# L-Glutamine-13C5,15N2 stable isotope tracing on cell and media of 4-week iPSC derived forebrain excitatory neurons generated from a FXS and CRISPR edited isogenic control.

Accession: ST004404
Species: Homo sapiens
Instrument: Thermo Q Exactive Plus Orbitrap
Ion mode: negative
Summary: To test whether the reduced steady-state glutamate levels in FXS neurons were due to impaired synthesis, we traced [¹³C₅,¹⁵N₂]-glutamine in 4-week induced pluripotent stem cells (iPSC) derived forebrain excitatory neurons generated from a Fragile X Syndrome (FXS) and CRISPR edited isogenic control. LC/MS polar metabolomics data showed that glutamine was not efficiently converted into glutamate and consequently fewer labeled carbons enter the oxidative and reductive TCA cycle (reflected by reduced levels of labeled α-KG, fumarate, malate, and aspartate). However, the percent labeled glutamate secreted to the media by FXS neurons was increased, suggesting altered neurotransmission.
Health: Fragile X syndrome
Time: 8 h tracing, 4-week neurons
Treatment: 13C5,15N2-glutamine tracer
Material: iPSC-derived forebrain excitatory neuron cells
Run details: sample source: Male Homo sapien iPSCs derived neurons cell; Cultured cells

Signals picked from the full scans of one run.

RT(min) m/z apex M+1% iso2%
5.14 174.078 2.7e5 - -
5.14 164.082 2.6e5 - -
5.14 200.057 2.4e5 - -
5.14 146.054 2.4e5 - -
5.14 117.019 2.3e5 - -
5.14 243.100 2.3e5 - -
5.14 239.105 2.2e5 - -
5.14 191.093 2.2e5 - -
5.14 143.035 2.1e5 - -
5.14 172.051 2.0e5 - -
5.14 230.104 2.0e5 - -
5.14 162.078 1.8e5 - -
5.14 203.057 1.8e5 - -
5.14 229.084 1.8e5 - -
5.14 162.030 1.7e5 - -
5.14 241.084 1.7e5 - -
5.14 115.029 1.7e5 - -
5.14 269.116 1.5e5 - -
5.14 227.104 1.4e5 - -
5.14 218.068 1.4e5 - -
5.14 92.033 1.4e5 - -
5.14 190.062 1.4e5 - -
5.14 170.071 1.3e5 - -
5.14 226.109 1.2e5 - -
5.14 147.055 1.2e5 - -
5.14 149.071 1.2e5 - -
5.14 327.980 1.2e5 - -
5.14 254.105 1.1e5 - -
5.14 253.084 1.1e5 - -
5.14 257.116 1.1e5 - -
5.14 249.089 1.0e5 - -
5.14 181.051 1.0e5 - -
5.17 580.124 3.5e5 - -
5.17 164.046 2.7e5 - -
5.17 186.045 1.7e5 - -
5.17 427.971 1.3e5 - -
5.17 140.045 1.3e5 - -
5.19 225.089 3.1e5 - -
5.19 117.020 2.7e5 - -
5.19 103.039 2.0e5 - -
5.19 135.019 1.8e5 - -
5.19 226.073 1.6e5 - -
5.19 154.061 1.1e5 - -
5.19 135.970 1.1e5 - -
5.21 281.027 8.0e5 10 9
5.21 388.128 1.3e5 - -
5.22 502.011 3.0e5 24 -
5.24 544.219 1.2e5 25 -
5.24 539.134 1.1e5 - -
5.24 679.080 4.4e5 - -
5.26 639.150 3.8e5 27 5
5.26 413.023 1.3e5 - -
5.27 355.136 9.7e5 13 4
5.28 235.953 1.4e5 - -
5.28 172.957 1.4e5 - -
5.28 157.086 1.3e5 - -
5.31 131.083 8.4e5 - -
5.31 219.077 7.8e5 - -
5.31 82.040 6.0e5 - -
5.31 373.092 5.0e5 17 -
5.31 173.046 4.5e5 - -
5.31 220.065 4.4e5 - -
5.31 588.127 3.3e5 23 -
5.31 203.093 2.4e5 - -
5.31 146.965 2.0e5 - -
5.31 322.069 1.8e5 - -
5.31 176.082 1.6e5 - -
5.31 94.003 1.5e5 - -
5.31 157.076 1.5e5 - -
5.31 158.035 1.4e5 - -
5.31 229.084 1.3e5 - -
5.31 98.035 1.3e5 - -
5.31 203.057 1.2e5 - -
5.31 215.093 1.2e5 - -
5.31 185.046 1.1e5 - -
5.31 179.056 1.1e5 - -
5.31 172.070 1.1e5 - -
5.31 226.109 1.0e5 - -
5.31 156.066 1.0e5 - -
5.33 566.145 6.1e5 26 10
5.33 411.057 5.8e5 19 9
5.33 148.043 3.6e5 - -
5.36 130.038 1.8e5 - -
5.36 735.272 1.2e5 - -
5.36 458.200 1.0e5 - -
5.38 122.975 8.7e5 - -
5.38 80.964 5.2e5 - -
5.38 196.072 4.4e5 - -
5.38 158.081 1.9e5 - -
5.38 221.104 1.5e5 - -
5.40 148.043 2.9e5 - -
5.40 91.021 2.8e5 - -
5.40 140.985 1.3e5 - -
5.40 252.100 1.1e5 - -
5.43 138.066 6.4e5 - -
5.43 236.977 3.6e5 - -
5.43 165.077 3.2e5 - -
5.43 120.019 3.1e5 - -
5.43 434.172 3.0e5 - -
5.43 146.054 1.9e5 - -
5.43 93.970 1.7e5 - -
5.43 242.105 1.2e5 - -
5.43 72.008 1.0e5 - -
5.45 130.089 7.3e5 - -
5.47 237.039 3.9e5 - -
5.47 237.139 3.8e5 - -
5.50 73.028 3.1e5 - -
5.52 80.964 5.6e5 - -
5.52 93.970 5.3e5 - -
5.52 81.950 3.9e5 - -
5.52 199.170 2.5e5 - -
5.54 237.058 9.3e5 - -
5.54 136.005 5.6e5 - -
5.55 475.226 9.0e5 - -
5.57 133.045 6.5e5 - -
5.57 193.065 6.2e5 - -
5.57 79.953 5.4e5 - -
5.57 241.091 4.5e5 - -
5.57 241.085 2.7e5 - -
5.59 97.044 4.2e5 - -
5.59 171.138 2.6e5 - -
5.61 951.390 7.0e5 - -
5.61 93.970 6.2e5 - -
5.61 118.798 3.2e5 - -
5.62 240.084 3.8e5 - -
5.62 479.182 2.0e5 - -
5.62 549.199 1.8e5 - -
5.64 137.103 4.6e5 - -
5.64 158.081 4.1e5 - -
5.64 448.180 2.8e5 - -
5.66 130.091 7.6e5 - -
5.66 106.979 3.6e5 - -
5.66 603.235 8.0e5 30 -
5.69 498.176 3.4e5 - -
5.71 259.074 9.9e5 - -
5.71 76.969 9.8e5 - -
5.71 275.104 2.7e5 - -
5.71 205.159 2.7e5 - -
5.73 107.035 9.3e5 - -
5.73 146.045 2.6e5 - -
5.73 281.249 1.6e5 - -
5.73 97.045 1.5e5 - -
5.74 310.097 7.4e5 - -
5.75 365.136 5.8e5 20 -
5.75 121.028 3.8e5 - -
5.75 150.039 3.4e5 - -
5.75 260.114 3.2e5 - -
5.78 130.040 6.1e5 - -
5.78 116.049 2.1e5 - -
5.78 128.932 1.6e5 - -
5.78 190.054 1.2e5 - -
5.78 237.061 1.3e5 - -
5.80 565.243 7.0e5 25 -
5.80 518.229 4.5e5 - -
5.80 437.162 2.3e5 - -
5.80 237.054 1.5e5 - -
5.80 388.143 1.4e5 - -
5.80 557.257 1.1e5 44 -
5.80 149.040 1.0e5 - -
5.82 87.039 3.2e5 - -
5.82 414.101 3.0e5 16 -
5.82 158.060 2.0e5 - -
5.82 117.019 1.9e5 - -
5.82 456.138 1.4e5 - -
5.83 429.176 3.9e5 - -
5.83 284.268 2.8e5 - -
5.83 564.246 2.0e5 - -
5.85 524.209 1.6e5 30 -
5.85 185.154 1.2e5 - -
5.85 212.074 1.1e5 - -
5.85 455.134 5.1e5 - -
5.85 341.120 2.1e5 - -
5.87 525.131 1.1e5 - -
5.87 90.026 1.1e5 - -
5.90 125.034 8.5e5 - -
5.90 94.003 7.5e5 - -
5.90 76.003 5.0e5 - -
5.90 140.045 3.9e5 - -
5.90 225.089 3.8e5 - -
5.90 228.089 3.8e5 - -
5.90 147.030 3.5e5 - -
5.90 76.987 3.3e5 - -
5.90 137.046 3.3e5 - -
5.90 200.057 3.0e5 - -
5.90 93.044 2.7e5 - -
5.90 115.014 2.6e5 - -
5.90 100.003 2.5e5 - -
5.90 229.084 2.5e5 - -
5.90 205.073 2.4e5 - -
5.90 180.077 2.4e5 - -
5.90 255.100 2.3e5 - -
5.90 239.104 2.1e5 - -
5.90 169.051 2.1e5 - -
5.90 148.062 2.0e5 - -
5.90 176.046 1.9e5 - -
5.90 84.019 1.9e5 - -
5.90 203.057 1.8e5 - -
5.90 182.046 1.8e5 - -
5.90 185.046 1.8e5 - -
5.90 172.070 1.7e5 - -
